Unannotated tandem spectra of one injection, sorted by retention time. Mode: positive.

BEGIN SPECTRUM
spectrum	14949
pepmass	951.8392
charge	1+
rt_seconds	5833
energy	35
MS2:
936.9476 = 34.3
935.7811 = 100.0
831.5003 = 9.1
701.4794 = 9.0
698.6777 = 5.4
697.6624 = 25.8
431.3770 = 4.9
END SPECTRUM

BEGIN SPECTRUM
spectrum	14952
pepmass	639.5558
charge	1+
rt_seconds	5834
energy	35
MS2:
622.3420 = 10.2
621.5184 = 99.6
620.6513 = 31.2
611.6816 = 19.8
606.1907 = 4.0
603.6251 = 6.6
597.3433 = 4.7
593.5885 = 4.9
553.4401 = 6.2
430.0392 = 4.5
406.9426 = 68.1
405.9987 = 6.7
404.7108 = 7.4
391.1921 = 5.3
389.3026 = 100.0
388.2724 = 4.8
387.2255 = 54.8
371.1772 = 13.9
369.4147 = 18.9
247.0035 = 4.2
233.0298 = 4.4
219.1699 = 4.8
205.0450 = 10.0
191.1603 = 5.4
END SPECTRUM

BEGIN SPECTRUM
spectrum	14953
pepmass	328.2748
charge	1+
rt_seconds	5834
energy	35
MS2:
310.2644 = 100.0
309.2416 = 58.5
292.2274 = 5.4
282.3466 = 4.1
250.2409 = 5.6
249.1944 = 6.6
228.1515 = 4.5
227.0664 = 4.6
213.0398 = 7.0
154.8955 = 4.1
143.0336 = 4.3
129.0206 = 6.6
111.0968 = 4.2
END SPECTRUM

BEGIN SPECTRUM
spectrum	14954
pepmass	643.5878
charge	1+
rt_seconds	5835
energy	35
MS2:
627.7011 = 5.2
626.3657 = 27.4
625.6188 = 100.0
624.7955 = 69.6
617.2221 = 9.3
611.9575 = 9.3
607.3965 = 5.5
601.7333 = 5.9
599.1982 = 5.7
597.5689 = 9.3
569.5944 = 6.0
558.4272 = 7.7
549.7247 = 7.4
532.8379 = 5.6
527.2778 = 6.1
525.3818 = 10.2
521.3735 = 5.9
517.4822 = 6.5
514.5306 = 6.9
509.9125 = 10.6
499.5983 = 5.2
495.0777 = 5.8
472.4543 = 6.0
469.5732 = 7.0
466.5186 = 5.1
465.0324 = 7.8
456.3761 = 5.5
431.6664 = 10.9
409.7155 = 9.9
407.4359 = 7.8
397.4471 = 8.9
391.3713 = 11.3
390.3522 = 11.4
389.6783 = 7.4
371.0718 = 7.7
307.2691 = 6.0
END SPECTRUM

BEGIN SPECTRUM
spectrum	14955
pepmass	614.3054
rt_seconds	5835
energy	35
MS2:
597.3874 = 84.6
596.5391 = 55.9
595.5764 = 62.7
586.9106 = 8.3
582.8788 = 6.4
578.5549 = 14.1
577.4877 = 8.1
568.5712 = 7.8
567.7740 = 42.0
565.3430 = 6.4
564.3958 = 10.6
557.6384 = 8.0
556.9446 = 10.1
555.7134 = 7.9
554.8021 = 7.4
553.4789 = 32.4
495.5410 = 12.1
488.2833 = 7.8
483.3696 = 8.7
467.2513 = 11.5
463.2120 = 8.2
415.2870 = 100.0
411.0359 = 7.7
408.0280 = 10.6
382.8651 = 7.3
375.2934 = 6.2
371.2767 = 8.9
359.3886 = 7.2
351.1064 = 8.1
309.1372 = 12.3
293.2266 = 11.8
287.0701 = 9.8
279.2962 = 6.9
267.2084 = 8.8
265.1304 = 9.2
221.2083 = 8.6
END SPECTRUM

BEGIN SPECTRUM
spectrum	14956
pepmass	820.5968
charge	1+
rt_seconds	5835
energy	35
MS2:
804.5410 = 37.9
803.4455 = 100.0
715.1121 = 5.2
635.2947 = 15.0
495.4626 = 4.0
397.2037 = 5.7
309.2118 = 5.4
301.0798 = 9.6
265.0888 = 5.6
END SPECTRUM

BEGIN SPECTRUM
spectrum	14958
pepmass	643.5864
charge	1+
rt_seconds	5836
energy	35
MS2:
626.3865 = 13.1
625.5646 = 100.0
624.8441 = 29.2
614.9354 = 15.6
607.7595 = 18.5
606.7457 = 12.4
602.3472 = 8.8
599.5467 = 9.9
598.4138 = 13.6
597.6815 = 10.7
596.5970 = 16.3
585.1606 = 8.8
583.2905 = 12.3
582.0683 = 7.7
579.6147 = 9.0
576.2698 = 11.3
565.2001 = 8.4
555.5253 = 10.0
530.3925 = 8.4
507.7092 = 17.7
471.2042 = 10.9
461.4387 = 11.0
460.4950 = 9.8
441.2983 = 10.1
424.4440 = 8.6
419.2380 = 7.8
410.1160 = 10.9
409.1741 = 9.3
408.1678 = 8.2
407.3771 = 12.9
405.2911 = 12.1
392.4014 = 11.7
390.3712 = 10.7
331.3805 = 9.1
312.3873 = 9.6
280.3447 = 8.2
END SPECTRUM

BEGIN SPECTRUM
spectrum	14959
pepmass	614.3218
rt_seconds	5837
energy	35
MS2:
597.3354 = 74.1
596.4402 = 86.9
595.4926 = 95.7
579.2703 = 12.2
578.3596 = 20.1
577.5112 = 11.7
570.8677 = 9.6
568.5808 = 33.6
567.7139 = 36.2
556.3557 = 14.2
555.7311 = 14.1
553.4259 = 25.5
551.1354 = 14.7
548.2718 = 15.7
546.6930 = 17.0
529.3500 = 9.8
519.4704 = 11.3
509.4473 = 8.2
495.8961 = 9.6
480.5021 = 7.8
464.2184 = 8.3
456.1955 = 10.2
453.9619 = 9.6
441.0790 = 11.0
426.1227 = 8.7
424.3152 = 8.8
415.2485 = 100.0
409.5024 = 11.3
397.3472 = 8.4
372.9948 = 10.4
359.2596 = 10.8
335.2827 = 11.0
325.2236 = 8.9
315.2473 = 9.8
283.2947 = 16.5
195.0110 = 15.0
END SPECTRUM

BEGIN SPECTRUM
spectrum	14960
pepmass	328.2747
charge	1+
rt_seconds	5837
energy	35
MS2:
310.2820 = 100.0
309.2702 = 58.5
292.2932 = 4.2
291.2711 = 4.7
282.2788 = 6.3
250.3042 = 6.6
249.2051 = 9.0
228.1753 = 4.2
226.9927 = 5.2
214.1567 = 4.2
213.1120 = 7.4
142.9016 = 4.1
129.0405 = 7.4
END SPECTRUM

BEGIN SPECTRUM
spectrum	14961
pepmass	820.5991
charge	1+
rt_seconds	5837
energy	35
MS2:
804.3516 = 64.7
803.3724 = 100.0
636.2204 = 4.0
635.3914 = 6.9
549.4701 = 14.4
530.1351 = 4.5
529.0994 = 6.2
521.2572 = 4.5
441.3024 = 10.2
354.1371 = 4.2
353.3100 = 7.5
309.1032 = 6.9
300.8842 = 5.0
265.1719 = 4.6
257.0377 = 8.3
END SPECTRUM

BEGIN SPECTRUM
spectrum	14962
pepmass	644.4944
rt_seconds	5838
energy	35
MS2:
627.3795 = 12.9
626.5138 = 17.7
625.4619 = 12.5
459.2084 = 100.0
371.2014 = 6.8
309.0956 = 4.7
END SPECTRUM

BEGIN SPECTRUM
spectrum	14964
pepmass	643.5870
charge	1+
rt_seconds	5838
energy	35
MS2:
633.9612 = 6.2
626.7811 = 16.5
625.7482 = 100.0
624.8260 = 49.1
622.9880 = 6.4
616.8585 = 6.8
615.5195 = 11.0
612.2245 = 10.1
611.0923 = 28.5
607.3663 = 21.2
602.3190 = 6.1
599.5297 = 7.7
597.3393 = 11.7
591.2285 = 6.8
583.1564 = 9.1
567.0762 = 7.6
543.5446 = 6.5
523.7269 = 8.3
509.5364 = 6.5
504.3154 = 7.2
487.4307 = 6.7
452.2889 = 6.1
429.1266 = 10.7
425.2134 = 7.9
423.1419 = 9.3
417.4731 = 6.1
412.8503 = 9.8
410.0319 = 7.6
409.2106 = 14.1
391.2079 = 13.9
390.3373 = 11.0
389.2769 = 18.8
372.1993 = 7.2
325.4030 = 12.1
305.1288 = 6.8
285.0812 = 6.9
END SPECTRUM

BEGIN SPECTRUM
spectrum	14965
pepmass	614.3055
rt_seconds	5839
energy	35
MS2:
597.4828 = 100.0
596.5110 = 67.8
595.5648 = 66.8
579.5409 = 9.4
578.6122 = 22.3
577.5414 = 9.9
570.6105 = 14.1
569.4762 = 7.9
568.5186 = 16.8
567.5694 = 49.3
565.2259 = 7.7
564.2290 = 13.1
557.4080 = 14.1
555.6327 = 6.6
553.7913 = 8.9
550.3216 = 8.0
547.5323 = 19.2
538.3104 = 6.4
533.5369 = 11.1
521.3319 = 17.1
515.5280 = 13.3
499.1789 = 12.1
467.3881 = 8.8
455.4532 = 9.5
442.4314 = 12.3
441.3829 = 12.7
415.4058 = 66.4
411.3059 = 11.8
383.3046 = 12.4
371.2674 = 9.4
361.6826 = 10.1
345.2208 = 6.4
327.1923 = 7.0
271.0246 = 12.7
226.9236 = 12.6
219.2764 = 10.9
END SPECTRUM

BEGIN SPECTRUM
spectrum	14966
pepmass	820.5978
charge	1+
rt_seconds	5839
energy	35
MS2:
804.4283 = 75.8
803.3606 = 100.0
802.6279 = 7.8
785.4017 = 4.4
775.5731 = 4.9
760.8851 = 6.0
759.5577 = 4.2
672.5334 = 10.2
636.4705 = 7.1
635.4788 = 19.3
617.7717 = 5.2
565.3087 = 5.0
549.6169 = 4.3
548.6656 = 4.2
495.4322 = 7.5
397.2493 = 8.8
353.1176 = 9.3
309.3093 = 11.6
301.8135 = 6.5
300.9157 = 11.7
264.9986 = 7.8
END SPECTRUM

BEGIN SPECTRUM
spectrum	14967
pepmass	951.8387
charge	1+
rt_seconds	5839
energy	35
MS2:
936.9286 = 52.4
935.9195 = 100.0
935.2805 = 25.3
831.4379 = 9.2
701.5527 = 11.2
698.6681 = 14.3
697.6405 = 38.2
683.3179 = 4.9
433.1070 = 5.5
431.2159 = 11.2
END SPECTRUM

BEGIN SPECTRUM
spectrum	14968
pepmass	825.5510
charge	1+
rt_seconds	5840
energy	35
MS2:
808.7917 = 11.8
808.1269 = 54.9
806.9037 = 100.0
797.5572 = 18.5
791.0146 = 10.8
789.7538 = 19.6
784.0323 = 10.9
781.8393 = 41.2
775.1424 = 12.9
773.0494 = 13.1
769.1197 = 11.4
767.5464 = 27.0
765.5945 = 11.7
764.6347 = 25.7
737.9905 = 16.8
737.1726 = 13.5
736.0782 = 13.0
720.8983 = 11.6
715.2972 = 19.0
689.6157 = 17.3
676.2203 = 18.5
662.9911 = 26.7
661.5995 = 12.7
658.5704 = 25.0
657.4788 = 43.7
639.8996 = 11.1
631.5545 = 14.2
609.4705 = 11.8
604.3049 = 11.7
599.3211 = 12.9
583.6274 = 13.1
562.8163 = 11.4
519.6766 = 18.7
416.4440 = 17.6
375.3398 = 36.7
345.3242 = 12.3
END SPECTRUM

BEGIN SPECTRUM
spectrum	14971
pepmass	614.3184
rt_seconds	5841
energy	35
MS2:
597.3975 = 100.0
596.4272 = 58.9
595.4523 = 52.5
586.4059 = 6.3
578.3300 = 6.3
575.7169 = 4.1
572.7581 = 9.3
570.4782 = 5.7
568.5118 = 9.5
567.7278 = 22.9
565.1621 = 5.7
563.4781 = 4.9
556.6443 = 4.2
555.4387 = 5.3
551.5113 = 5.4
529.9190 = 4.1
521.2750 = 8.0
512.8737 = 7.5
510.6917 = 6.4
489.0349 = 8.3
467.4006 = 4.8
451.7047 = 7.3
441.3900 = 4.3
433.4290 = 7.6
422.7078 = 4.5
415.3005 = 34.5
412.4476 = 5.3
311.3766 = 5.7
309.3654 = 6.2
297.1174 = 6.0
291.1172 = 4.6
283.0137 = 7.0
282.1152 = 4.3
265.1104 = 6.9
261.1656 = 4.3
220.9761 = 6.5
END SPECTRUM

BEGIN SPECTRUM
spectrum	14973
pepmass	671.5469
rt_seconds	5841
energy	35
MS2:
654.6359 = 5.5
653.4863 = 100.0
652.8539 = 29.1
639.4619 = 8.0
635.4174 = 5.6
626.0981 = 10.6
625.1345 = 13.7
597.5287 = 6.5
596.4640 = 7.4
587.1978 = 4.1
585.2887 = 5.2
583.2509 = 9.8
566.7615 = 4.6
547.1607 = 4.3
419.4277 = 14.7
417.4596 = 5.7
401.2847 = 5.3
389.2573 = 4.9
373.2990 = 4.2
341.3878 = 5.8
340.1865 = 5.4
335.3223 = 6.3
265.2362 = 8.2
END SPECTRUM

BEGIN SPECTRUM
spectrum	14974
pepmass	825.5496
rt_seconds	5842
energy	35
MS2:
816.8106 = 68.3
812.6931 = 21.2
808.0530 = 37.4
807.1793 = 80.8
803.0255 = 20.4
797.4020 = 14.6
784.6916 = 15.9
779.6252 = 13.4
778.8040 = 19.5
768.8289 = 19.8
768.0375 = 21.4
765.4105 = 16.9
763.3798 = 13.6
745.6382 = 16.1
739.3882 = 45.2
711.1164 = 17.6
675.8058 = 15.5
658.8015 = 48.6
657.4233 = 100.0
635.9844 = 13.4
605.4543 = 20.0
586.5038 = 15.6
571.7762 = 15.6
557.3349 = 13.6
543.6982 = 19.0
519.6119 = 18.6
513.6118 = 11.6
505.3968 = 13.1
499.2746 = 12.5
491.2980 = 14.9
477.3974 = 15.6
475.2630 = 11.6
458.7872 = 13.7
341.4123 = 18.6
335.2501 = 24.1
235.1440 = 14.9
END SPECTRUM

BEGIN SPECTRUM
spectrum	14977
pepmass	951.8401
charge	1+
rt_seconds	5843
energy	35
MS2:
937.9901 = 29.5
936.8193 = 100.0
935.6628 = 10.1
702.5615 = 8.0
699.6436 = 4.1
698.6671 = 30.5
697.6484 = 11.1
448.2313 = 4.2
430.9413 = 6.6
END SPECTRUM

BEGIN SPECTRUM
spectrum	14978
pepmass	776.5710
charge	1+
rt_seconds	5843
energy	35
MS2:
759.6054 = 100.0
758.9188 = 59.0
758.1341 = 11.9
749.1569 = 4.2
741.3266 = 5.3
717.9086 = 9.6
716.4913 = 8.2
715.3223 = 13.5
702.0089 = 4.3
655.3355 = 11.3
591.3866 = 38.3
574.5464 = 4.8
561.2832 = 6.0
521.4910 = 5.6
519.4051 = 4.1
464.6713 = 7.5
455.0214 = 4.3
451.0468 = 4.5
437.3495 = 5.8
433.1592 = 5.3
415.2471 = 7.2
372.3076 = 4.5
371.1714 = 9.2
309.2726 = 8.8
300.8013 = 12.3
294.1491 = 4.8
270.8173 = 6.1
256.8363 = 8.9
END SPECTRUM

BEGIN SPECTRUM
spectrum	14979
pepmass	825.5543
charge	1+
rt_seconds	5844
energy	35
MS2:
808.3552 = 50.3
807.5756 = 50.7
806.9577 = 59.9
790.0413 = 26.6
789.1472 = 29.2
788.3762 = 76.8
782.5389 = 48.1
780.1495 = 61.2
779.0136 = 100.0
775.8876 = 82.9
767.8436 = 39.5
765.4464 = 33.9
763.6774 = 33.7
754.5587 = 53.6
751.5916 = 29.7
720.6977 = 34.4
719.6991 = 22.9
669.5426 = 26.2
665.4432 = 48.1
658.2734 = 45.0
657.3792 = 45.2
651.2411 = 24.1
649.6699 = 31.7
607.7570 = 32.6
596.2564 = 30.4
595.6228 = 66.4
559.3806 = 31.5
551.4426 = 53.4
544.7300 = 31.9
535.3375 = 27.3
513.5062 = 48.4
490.9780 = 27.7
463.5162 = 31.1
423.3028 = 29.8
355.2816 = 35.8
268.2570 = 23.6
END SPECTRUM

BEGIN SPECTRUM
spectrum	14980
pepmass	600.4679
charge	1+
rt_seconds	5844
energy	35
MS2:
583.0311 = 29.6
581.7133 = 7.0
553.5868 = 4.2
415.3422 = 100.0
327.2547 = 4.4
END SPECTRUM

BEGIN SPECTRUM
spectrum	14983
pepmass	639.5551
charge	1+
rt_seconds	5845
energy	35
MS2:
623.5933 = 4.9
622.5436 = 44.7
621.5493 = 74.5
612.6252 = 14.9
611.5772 = 25.4
594.5082 = 6.0
430.0270 = 4.2
407.9930 = 9.7
406.9946 = 69.0
406.1550 = 24.7
390.3212 = 27.5
389.3474 = 100.0
387.1840 = 69.5
372.2955 = 8.2
371.3180 = 14.0
369.3046 = 16.3
283.3463 = 7.3
261.0413 = 4.0
218.9174 = 11.8
205.0763 = 12.4
187.0718 = 5.4
END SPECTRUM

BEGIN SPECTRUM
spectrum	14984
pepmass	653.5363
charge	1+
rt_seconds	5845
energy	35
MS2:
635.7172 = 100.0
634.7988 = 12.7
403.3499 = 8.8
401.2858 = 4.4
387.1207 = 4.5
END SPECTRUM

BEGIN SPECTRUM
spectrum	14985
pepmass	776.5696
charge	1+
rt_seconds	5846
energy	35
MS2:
759.4725 = 100.0
758.8588 = 18.4
758.0042 = 10.1
716.6923 = 5.7
591.3790 = 23.2
503.4692 = 4.3
397.0421 = 5.1
355.2788 = 4.2
353.1602 = 9.7
309.2462 = 6.6
300.8607 = 8.5
265.0114 = 8.7
END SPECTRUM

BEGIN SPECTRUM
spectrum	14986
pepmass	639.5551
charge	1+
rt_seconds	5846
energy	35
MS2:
624.3824 = 15.8
623.4679 = 83.2
622.5480 = 95.9
613.5684 = 11.4
612.6214 = 24.4
600.3922 = 6.6
597.3298 = 8.8
596.3015 = 8.8
595.3157 = 44.8
581.5582 = 5.6
567.3922 = 8.4
552.4394 = 6.5
468.5702 = 6.4
441.2567 = 7.3
430.1498 = 6.6
409.0214 = 29.2
407.9169 = 51.9
406.9154 = 37.5
391.3777 = 27.3
390.3398 = 100.0
389.3866 = 57.6
388.2162 = 72.9
387.2235 = 28.7
375.3266 = 6.4
372.4337 = 21.7
371.2380 = 18.0
370.3319 = 16.0
367.2690 = 6.7
359.1824 = 6.3
321.2763 = 6.8
305.1279 = 5.8
283.3236 = 24.4
205.1033 = 8.4
192.9866 = 5.9
190.9198 = 7.2
189.0806 = 10.8
END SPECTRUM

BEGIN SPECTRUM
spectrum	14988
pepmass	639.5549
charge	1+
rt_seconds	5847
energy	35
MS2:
623.5320 = 7.3
622.5660 = 34.9
621.5494 = 66.4
612.6799 = 7.3
611.6838 = 17.8
594.8243 = 6.2
407.8688 = 16.1
406.7596 = 60.0
405.1149 = 5.7
391.2072 = 4.3
390.4312 = 19.9
389.3092 = 100.0
388.3993 = 11.0
387.1669 = 40.7
372.3327 = 4.7
371.4210 = 26.6
369.1367 = 16.1
345.1187 = 6.3
319.2307 = 6.8
205.0656 = 5.7
END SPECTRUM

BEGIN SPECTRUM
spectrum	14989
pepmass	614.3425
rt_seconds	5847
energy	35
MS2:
597.3918 = 100.0
596.4666 = 53.6
595.5909 = 60.2
583.1343 = 6.5
579.4901 = 8.2
577.4177 = 5.3
570.5070 = 5.1
569.6682 = 10.7
568.8358 = 14.0
568.2327 = 14.3
567.5046 = 24.4
565.5294 = 4.6
559.5513 = 5.4
555.5381 = 9.3
553.5228 = 9.9
550.1137 = 4.8
540.4459 = 5.0
539.0590 = 4.6
532.3615 = 6.5
525.1613 = 6.1
499.2740 = 10.2
495.3914 = 4.8
426.2209 = 5.5
415.3170 = 55.5
413.7849 = 5.1
409.4206 = 8.9
402.2645 = 5.6
383.2274 = 5.8
371.2899 = 8.6
353.3203 = 9.3
337.3869 = 7.1
327.1959 = 12.7
309.1671 = 15.9
308.1547 = 7.1
283.3518 = 12.5
237.2110 = 4.8
END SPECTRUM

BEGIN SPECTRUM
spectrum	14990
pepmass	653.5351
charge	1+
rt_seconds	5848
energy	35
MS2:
635.6450 = 100.0
634.9526 = 19.9
443.4743 = 4.7
403.4255 = 9.1
387.1852 = 5.1
265.2956 = 5.8
END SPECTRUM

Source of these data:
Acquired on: LTQ-FT (Thermo Fisher Scientific)
Sample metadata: blank injection
Dataset: LC-MS analysis of parsley
Accession: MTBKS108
